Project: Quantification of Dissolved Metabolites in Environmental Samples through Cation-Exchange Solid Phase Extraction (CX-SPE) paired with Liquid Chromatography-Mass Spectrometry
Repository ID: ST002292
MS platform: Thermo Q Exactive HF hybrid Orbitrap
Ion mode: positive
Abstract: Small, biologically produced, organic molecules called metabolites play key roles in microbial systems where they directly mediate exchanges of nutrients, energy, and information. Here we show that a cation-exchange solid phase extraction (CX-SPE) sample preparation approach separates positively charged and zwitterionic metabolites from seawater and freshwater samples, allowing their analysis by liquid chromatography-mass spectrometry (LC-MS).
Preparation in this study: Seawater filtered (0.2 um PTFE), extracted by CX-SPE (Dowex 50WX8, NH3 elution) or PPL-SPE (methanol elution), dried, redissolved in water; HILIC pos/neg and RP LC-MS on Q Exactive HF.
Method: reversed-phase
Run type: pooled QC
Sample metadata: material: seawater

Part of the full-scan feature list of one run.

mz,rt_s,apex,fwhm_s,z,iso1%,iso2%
142.123,126,1.3e5,11,-,-,-
372.259,127,5.7e5,4,1,20,-
253.191,127,3.6e5,3,-,-,-
91.055,127,2.2e5,6,-,-,-
299.095,127,1.6e5,3,1,29,39
365.157,128,1.1e5,5,-,-,-
223.097,128,8.0e4,21,-,-,-
222.490,128,7.9e4,19,-,-,-
160.076,128,6.4e4,3,-,-,-
511.180,128,1.5e5,3,1,19,-
183.102,128,1.1e5,6,-,-,-
324.093,128,7.7e4,4,-,-,-
254.194,128,6.8e4,3,-,-,-
233.967,129,8.2e4,172,-,-,-
99.014,129,1.1e5,2,-,-,-
363.163,130,8.8e4,4,-,-,-
358.207,130,5.3e5,4,1,17,-
212.165,130,2.4e5,5,1,15,-
110.522,130,1.3e5,2,-,-,-
186.149,131,4.6e5,11,1,12,-
173.071,131,1.5e5,6,-,-,-
170.118,131,1.1e5,5,-,-,-
386.239,131,9.8e4,4,-,-,-
341.181,131,8.7e4,3,-,-,-
203.139,131,6.9e4,4,-,-,-
309.058,131,1.9e5,5,-,-,-
149.035,132,1.3e5,321,-,-,-
110.522,132,1.3e5,3,-,-,-
120.045,133,1.1e5,3,-,-,-
213.924,133,9.0e4,11,-,-,-
208.133,133,8.9e4,8,-,-,-
214.254,133,6.8e4,5,-,-,-
209.165,133,9.9e4,4,-,-,-
210.149,133,8.5e4,6,-,-,-
228.173,133,6.7e4,4,-,-,-
249.158,133,4.3e5,4,1,13,-
272.233,134,4.2e5,5,1,18,-
138.167,134,7.6e4,4,-,-,-
133.139,135,2.8e5,4,-,-,-
135.097,135,7.8e4,4,-,-,-
134.145,135,6.6e4,2,-,-,-
274.122,136,1.7e5,94,-,-,-
126.092,136,1.2e5,4,-,-,-
162.058,136,9.2e4,4,-,-,-
183.989,136,9.2e4,260,-,-,-
172.977,136,6.7e4,151,-,-,-
216.096,136,3.0e5,172,-,-,-
232.120,136,1.2e5,102,-,-,-
188.563,136,2.2e5,83,-,-,-
160.076,136,6.6e4,4,-,-,-
127.112,136,6.4e4,4,-,-,-
171.102,137,9.0e4,6,-,-,-
156.102,137,8.6e4,4,-,-,-
127.075,138,7.5e4,4,-,-,-
129.052,138,1.5e5,110,-,-,-
174.113,138,1.0e5,4,-,-,-
245.186,139,8.3e4,4,-,-,-
110.522,139,1.5e5,8,-,-,-
171.102,140,1.5e5,5,-,-,-
316.053,140,1.1e5,149,-,-,-
174.055,141,4.4e5,4,1,11,-
152.098,141,9.0e4,4,-,-,-
198.149,141,1.6e5,13,-,-,-
151.092,142,5.6e5,4,1,10,-
197.097,142,4.3e5,4,1,21,-
179.086,142,1.5e5,3,-,-,-
147.055,143,6.4e4,5,-,-,-
127.021,143,8.6e4,4,-,-,-
127.075,143,7.7e4,2,-,-,-
423.220,143,6.6e4,4,-,-,-
418.265,144,1.7e5,4,-,-,-
222.491,145,7.3e4,23,-,-,-
99.014,145,8.4e4,2,-,-,-
124.076,146,3.3e5,6,-,-,-
127.075,146,8.9e4,3,-,-,-
110.522,146,1.6e5,5,-,-,-
182.118,146,1.0e5,5,-,-,-
276.144,146,8.8e4,4,-,-,-
259.151,146,7.3e4,3,-,-,-
248.113,146,7.0e4,3,-,-,-
166.050,147,6.9e4,7,-,-,-
115.076,147,1.3e5,7,-,-,-
99.014,147,9.2e4,2,-,-,-
186.149,149,2.0e5,4,1,12,-
280.176,149,6.9e4,3,-,-,-
99.014,149,9.2e4,3,-,-,-
217.107,149,8.3e4,4,-,-,-
296.171,149,6.8e4,4,-,-,-
109.102,151,1.9e5,9,-,-,-
127.076,151,1.7e5,7,-,-,-
170.118,151,7.2e4,5,-,-,-
187.144,152,1.5e5,4,-,-,-
135.044,153,1.0e5,6,-,-,-
99.014,153,9.2e4,3,-,-,-
147.055,155,1.5e5,4,-,-,-
144.031,155,8.1e4,2,-,-,-
167.056,155,2.6e5,4,-,-,-
110.522,155,1.5e5,5,-,-,-
149.045,155,1.9e5,4,-,-,-
314.217,155,1.3e5,5,-,-,-
